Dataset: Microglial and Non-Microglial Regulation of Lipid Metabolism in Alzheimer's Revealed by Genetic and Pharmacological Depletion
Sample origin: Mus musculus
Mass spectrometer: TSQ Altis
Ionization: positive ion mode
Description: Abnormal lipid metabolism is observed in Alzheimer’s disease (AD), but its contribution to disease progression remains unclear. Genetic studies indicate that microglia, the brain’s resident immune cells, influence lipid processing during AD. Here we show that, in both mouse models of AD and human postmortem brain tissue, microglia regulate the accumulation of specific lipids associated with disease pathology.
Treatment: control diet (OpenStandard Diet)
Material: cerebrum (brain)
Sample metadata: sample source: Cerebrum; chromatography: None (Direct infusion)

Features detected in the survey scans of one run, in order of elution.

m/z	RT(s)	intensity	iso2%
707.8	393	4.8e5	-
884.1	393	4.1e5	-
917.1	393	3.6e5	-
845.1	393	3.4e5	-
724.0	394	8.7e5	-
712.3	394	5.7e5	-
717.2	394	5.5e5	-
902.2	394	3.9e5	-
905.0	394	3.8e5	-
928.6	394	3.9e5	-
912.1	394	3.7e5	-
904.2	394	3.4e5	-
977.6	394	3.3e5	-
960.5	394	3.1e5	-
970.3	394	2.7e5	-
905.4	395	3.8e5	-
913.9	396	1.7e6	-
917.8	396	6.0e5	-
934.3	396	4.6e5	-
947.7	396	3.3e5	-
913.0	397	4.0e5	-
958.9	397	3.5e5	-
875.0	397	3.3e5	-
991.5	397	3.0e5	-
869.6	398	4.6e5	-
648.0	398	6.0e5	-
901.3	398	4.9e5	-
946.3	398	2.8e5	-
687.6	399	9.2e5	-
853.9	399	4.4e5	-
872.0	399	4.0e5	-
943.8	399	3.5e5	-
805.6	400	2.2e6	-
745.0	400	6.3e5	-
625.0	400	6.2e5	-
677.1	400	5.8e5	-
659.7	401	1.1e6	-
715.2	401	7.9e5	-
707.7	401	6.7e5	-
661.7	401	6.4e5	-
